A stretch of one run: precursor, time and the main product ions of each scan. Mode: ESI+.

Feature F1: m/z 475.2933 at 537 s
Masse 251.0511 Int. 918, Masse 252.0547 Int. 89, Masse 307.1119 Int. 999, Masse 308.1138 Int. 183, Masse 363.1721 Int. 720, Masse 364.1756 Int. 140

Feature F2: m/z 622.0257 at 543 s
Masse 125.9987 Int. 13, Masse 248.9848 Int. 15, Masse 267.9480 Int. 12, Masse 269.9398 Int. 25, Masse 274.9338 Int. 13, Masse 287.9531 Int. 17, Masse 289.9437 Int. 20, Masse 290.9327 Int. 15, Masse 291.9436 Int. 18, Masse 292.9247 Int. 14, Masse 309.9532 Int. 11, Masse 311.9517 Int. 13, Masse 329.9622 Int. 12, Masse 331.9570 Int. 24, Masse 349.9660 Int. 17, Masse 351.9664 Int. 14, Masse 353.9651 Int. 15, Masse 391.9815 Int. 11, Masse 393.9694 Int. 39, Masse 413.9779 Int. 40, Masse 415.9762 Int. 30, Masse 455.9879 Int. 48, Masse 457.9786 Int. 14, Masse 475.9933 Int. 35, Masse 477.9875 Int. 57, Masse 478.9855 Int. 11, Masse 540.0062 Int. 171, Masse 541.0074 Int. 24, Masse 558.0142 Int. 60, Masse 622.0293 Int. 999

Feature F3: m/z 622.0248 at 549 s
Masse 204.9835 Int. 16, Masse 248.9211 Int. 12, Masse 267.9431 Int. 14, Masse 269.9398 Int. 20, Masse 274.9398 Int. 14, Masse 287.9520 Int. 14, Masse 289.9469 Int. 28, Masse 290.9319 Int. 20, Masse 331.9590 Int. 45, Masse 333.9540 Int. 11, Masse 349.9641 Int. 13, Masse 351.9668 Int. 23, Masse 353.9553 Int. 13, Masse 373.9669 Int. 14, Masse 393.9742 Int. 45, Masse 395.9656 Int. 12, Masse 413.9734 Int. 38, Masse 415.9745 Int. 14, Masse 416.9594 Int. 12, Masse 455.9865 Int. 46, Masse 475.9962 Int. 46, Masse 477.9859 Int. 78, Masse 478.9861 Int. 12, Masse 540.0046 Int. 178, Masse 541.0052 Int. 24, Masse 558.0169 Int. 48, Masse 622.0297 Int. 999

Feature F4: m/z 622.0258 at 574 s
Masse 204.9792 Int. 10, Masse 212.9256 Int. 8, Masse 245.9414 Int. 12, Masse 246.9265 Int. 14, Masse 247.9435 Int. 8, Masse 267.9411 Int. 15, Masse 269.9428 Int. 22, Masse 287.9528 Int. 15, Masse 289.9479 Int. 20, Masse 290.9276 Int. 18, Masse 291.9431 Int. 11, Masse 309.9641 Int. 10, Masse 311.9523 Int. 12, Masse 329.9625 Int. 16, Masse 331.9586 Int. 37, Masse 333.9529 Int. 17, Masse 336.9510 Int. 8, Masse 349.9635 Int. 9, Masse 351.9638 Int. 22, Masse 352.9521 Int. 8, Masse 353.9560 Int. 10, Masse 371.9669 Int. 8, Masse 373.9699 Int. 11, Masse 391.9809 Int. 12, Masse 393.9716 Int. 54, Masse 413.9773 Int. 28, Masse 415.9707 Int. 23, Masse 455.9904 Int. 37, Masse 457.9838 Int. 14, Masse 475.9940 Int. 42, Masse 477.9910 Int. 60, Masse 478.9812 Int. 11, Masse 540.0074 Int. 178, Masse 541.0089 Int. 19, Masse 558.0178 Int. 55, Masse 622.0303 Int. 999

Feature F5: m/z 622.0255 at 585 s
Masse 247.9335 Int. 12, Masse 267.9451 Int. 13, Masse 269.9402 Int. 17, Masse 274.9387 Int. 12, Masse 289.9472 Int. 26, Masse 290.9308 Int. 18, Masse 331.9576 Int. 37, Masse 333.9497 Int. 12, Masse 351.9656 Int. 22, Masse 352.9512 Int. 15, Masse 373.9713 Int. 16, Masse 393.9753 Int. 54, Masse 413.9786 Int. 34, Masse 415.9749 Int. 34, Masse 416.9640 Int. 12, Masse 455.9900 Int. 44, Masse 457.9834 Int. 13, Masse 475.9973 Int. 37, Masse 477.9873 Int. 60, Masse 540.0063 Int. 179, Masse 541.0102 Int. 23, Masse 558.0160 Int. 62, Masse 622.0285 Int. 999

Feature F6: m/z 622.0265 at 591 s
Masse 204.9796 Int. 15, Masse 269.9423 Int. 25, Masse 287.9546 Int. 13, Masse 289.9470 Int. 20, Masse 290.9358 Int. 15, Masse 291.9388 Int. 13, Masse 309.9558 Int. 17, Masse 311.9527 Int. 11, Masse 329.9625 Int. 13, Masse 331.9564 Int. 23, Masse 349.9604 Int. 15, Masse 351.9650 Int. 21, Masse 352.9421 Int. 11, Masse 371.9620 Int. 13, Masse 373.9660 Int. 17, Masse 393.9694 Int. 60, Masse 413.9752 Int. 44, Masse 415.9774 Int. 30, Masse 455.9906 Int. 40, Masse 475.9961 Int. 36, Masse 477.9877 Int. 66, Masse 540.0038 Int. 158, Masse 541.0068 Int. 24, Masse 558.0186 Int. 43, Masse 622.0281 Int. 999

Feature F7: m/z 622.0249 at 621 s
Masse 125.9993 Int. 11, Masse 206.9759 Int. 7, Masse 245.9431 Int. 10, Masse 247.9428 Int. 6, Masse 267.9473 Int. 7, Masse 269.9435 Int. 13, Masse 274.9377 Int. 12, Masse 287.9520 Int. 14, Masse 289.9501 Int. 11, Masse 290.9334 Int. 11, Masse 291.9472 Int. 10, Masse 309.9579 Int. 7, Masse 311.9550 Int. 7, Masse 329.9643 Int. 7, Masse 331.9581 Int. 32, Masse 333.9541 Int. 10, Masse 336.9474 Int. 7, Masse 349.9676 Int. 14, Masse 351.9642 Int. 19, Masse 352.9509 Int. 7, Masse 353.9585 Int. 9, Masse 373.9651 Int. 7, Masse 393.9709 Int. 37, Masse 395.9715 Int. 6, Masse 411.9780 Int. 7, Masse 413.9785 Int. 22, Masse 415.9731 Int. 26, Masse 455.9886 Int. 34, Masse 457.9845 Int. 10, Masse 475.9933 Int. 31, Masse 477.9881 Int. 58, Masse 478.9884 Int. 7, Masse 540.0065 Int. 150, Masse 541.0046 Int. 16, Masse 558.0167 Int. 51, Masse 622.0300 Int. 999

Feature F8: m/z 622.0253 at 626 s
Masse 126.0015 Int. 10, Masse 247.9322 Int. 8, Masse 248.9222 Int. 11, Masse 267.9422 Int. 13, Masse 269.9414 Int. 20, Masse 274.9365 Int. 13, Masse 287.9472 Int. 13, Masse 289.9483 Int. 18, Masse 290.9325 Int. 14, Masse 291.9424 Int. 12, Masse 309.9545 Int. 14, Masse 311.9520 Int. 13, Masse 329.9616 Int. 19, Masse 331.9556 Int. 37, Masse 332.9409 Int. 8, Masse 351.9660 Int. 26, Masse 352.9505 Int. 17, Masse 353.9555 Int. 9, Masse 391.9738 Int. 9, Masse 393.9715 Int. 44, Masse 395.9656 Int. 9, Masse 411.9791 Int. 8, Masse 413.9789 Int. 34, Masse 415.9726 Int. 36, Masse 455.9874 Int. 26, Masse 457.9850 Int. 13, Masse 475.9961 Int. 35, Masse 477.9889 Int. 54, Masse 478.9865 Int. 9, Masse 540.0049 Int. 166, Masse 541.0069 Int. 20, Masse 558.0167 Int. 69, Masse 559.0159 Int. 10, Masse 622.0288 Int. 999

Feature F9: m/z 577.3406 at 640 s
Masse 259.0582 Int. 91, Masse 315.1183 Int. 129, Masse 337.0999 Int. 151, Masse 353.0960 Int. 49, Masse 371.1771 Int. 112, Masse 393.1622 Int. 514, Masse 394.1627 Int. 80, Masse 409.1572 Int. 244, Masse 410.1584 Int. 68, Masse 449.2240 Int. 999, Masse 450.2258 Int. 178, Masse 465.2188 Int. 614, Masse 466.2256 Int. 139, Masse 505.2862 Int. 753, Masse 506.2843 Int. 214, Masse 521.2784 Int. 138, Masse 522.2778 Int. 61, Masse 561.3448 Int. 41

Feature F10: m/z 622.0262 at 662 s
Masse 125.9993 Int. 14, Masse 245.9381 Int. 25, Masse 269.9461 Int. 13, Masse 274.9387 Int. 13, Masse 287.9505 Int. 14, Masse 289.9478 Int. 25, Masse 290.9352 Int. 19, Masse 291.9448 Int. 12, Masse 329.9640 Int. 14, Masse 331.9572 Int. 42, Masse 351.9655 Int. 35, Masse 352.9529 Int. 17, Masse 373.9691 Int. 12, Masse 393.1597 Int. 17, Masse 393.9711 Int. 48, Masse 413.9786 Int. 23, Masse 415.9713 Int. 27, Masse 449.2223 Int. 45, Masse 450.2239 Int. 18, Masse 455.9845 Int. 37, Masse 475.9936 Int. 49, Masse 476.9987 Int. 12, Masse 477.9900 Int. 88, Masse 505.2840 Int. 18, Masse 540.0046 Int. 155, Masse 541.0114 Int. 15, Masse 558.0130 Int. 60, Masse 583.3311 Int. 84, Masse 584.3344 Int. 26, Masse 619.1084 Int. 19, Masse 622.0283 Int. 999

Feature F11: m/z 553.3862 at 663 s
Masse 369.2100 Int. 45, Masse 551.3708 Int. 305, Masse 553.3865 Int. 999

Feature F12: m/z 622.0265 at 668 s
Masse 287.9515 Int. 16, Masse 289.9484 Int. 18, Masse 290.9347 Int. 22, Masse 331.9549 Int. 44, Masse 351.9601 Int. 26, Masse 393.9722 Int. 37, Masse 413.9793 Int. 22, Masse 415.9738 Int. 27, Masse 455.9836 Int. 43, Masse 475.9900 Int. 38, Masse 477.9854 Int. 56, Masse 478.9879 Int. 15, Masse 540.0089 Int. 160, Masse 541.0118 Int. 24, Masse 558.0136 Int. 68, Masse 622.0292 Int. 999

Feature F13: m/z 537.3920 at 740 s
Masse 252.1233 Int. 162, Masse 389.7125 Int. 254, Masse 401.2216 Int. 999, Masse 401.7210 Int. 731, Masse 402.2182 Int. 283, Masse 402.7195 Int. 414

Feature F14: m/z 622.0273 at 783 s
Masse 125.9984 Int. 16, Masse 245.9388 Int. 16, Masse 248.9833 Int. 17, Masse 269.9419 Int. 25, Masse 274.9315 Int. 14, Masse 287.9513 Int. 21, Masse 289.9445 Int. 26, Masse 290.9342 Int. 18, Masse 311.9514 Int. 16, Masse 329.9612 Int. 14, Masse 331.9564 Int. 37, Masse 333.9525 Int. 13, Masse 351.9619 Int. 27, Masse 353.9542 Int. 10, Masse 373.9669 Int. 15, Masse 391.9687 Int. 12, Masse 393.9740 Int. 54, Masse 413.9772 Int. 28, Masse 415.9745 Int. 32, Masse 455.9896 Int. 55, Masse 475.9954 Int. 66, Masse 477.9869 Int. 69, Masse 478.9904 Int. 11, Masse 540.0059 Int. 165, Masse 541.0020 Int. 25, Masse 558.0161 Int. 70, Masse 622.0294 Int. 999

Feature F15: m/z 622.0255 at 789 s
Masse 331.9581 Int. 61, Masse 393.9749 Int. 78, Masse 455.9880 Int. 61, Masse 476.0011 Int. 46, Masse 477.9870 Int. 77, Masse 540.0051 Int. 157, Masse 558.0167 Int. 76, Masse 622.0289 Int. 999

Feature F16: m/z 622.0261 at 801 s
Masse 126.0000 Int. 8, Masse 204.9850 Int. 7, Masse 245.9412 Int. 9, Masse 247.9340 Int. 7, Masse 250.9206 Int. 6, Masse 267.9464 Int. 10, Masse 269.9426 Int. 14, Masse 274.9404 Int. 10, Masse 287.9513 Int. 16, Masse 288.9314 Int. 8, Masse 289.9477 Int. 19, Masse 290.9326 Int. 17, Masse 291.9441 Int. 8, Masse 292.9304 Int. 6, Masse 309.9620 Int. 7, Masse 329.9631 Int. 12, Masse 331.9571 Int. 27, Masse 333.9467 Int. 8, Masse 351.9642 Int. 20, Masse 352.9472 Int. 10, Masse 353.9569 Int. 11, Masse 391.9770 Int. 11, Masse 393.9724 Int. 52, Masse 395.9682 Int. 10, Masse 413.9760 Int. 34, Masse 415.9723 Int. 20, Masse 455.9857 Int. 36, Masse 457.9845 Int. 10, Masse 475.9915 Int. 40, Masse 477.9880 Int. 75, Masse 540.0060 Int. 157, Masse 541.0023 Int. 20, Masse 558.0119 Int. 52, Masse 559.0162 Int. 7, Masse 602.0263 Int. 7, Masse 622.0290 Int. 999

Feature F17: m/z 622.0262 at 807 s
Masse 125.9979 Int. 8, Masse 204.9814 Int. 7, Masse 206.9727 Int. 8, Masse 245.9411 Int. 8, Masse 247.9409 Int. 11, Masse 267.9452 Int. 9, Masse 268.9936 Int. 7, Masse 269.9421 Int. 19, Masse 274.9354 Int. 12, Masse 287.9536 Int. 18, Masse 288.9386 Int. 9, Masse 289.9475 Int. 22, Masse 290.9313 Int. 13, Masse 291.9426 Int. 11, Masse 309.9584 Int. 9, Masse 311.9532 Int. 7, Masse 329.9614 Int. 12, Masse 331.9551 Int. 20, Masse 333.9532 Int. 11, Masse 349.9664 Int. 11, Masse 351.9602 Int. 23, Masse 352.9520 Int. 6, Masse 353.9602 Int. 12, Masse 371.9666 Int. 9, Masse 373.9688 Int. 9, Masse 393.9719 Int. 47, Masse 413.9786 Int. 25, Masse 415.9728 Int. 20, Masse 455.9850 Int. 31, Masse 457.9831 Int. 10, Masse 475.9918 Int. 38, Masse 477.9902 Int. 64, Masse 540.0054 Int. 165, Masse 541.0083 Int. 15, Masse 558.0167 Int. 47, Masse 622.0296 Int. 999

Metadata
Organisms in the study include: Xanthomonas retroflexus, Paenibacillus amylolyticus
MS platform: microTOF LC
Extract: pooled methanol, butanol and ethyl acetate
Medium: 50% tryptic soy agar
Time: 48 h
Data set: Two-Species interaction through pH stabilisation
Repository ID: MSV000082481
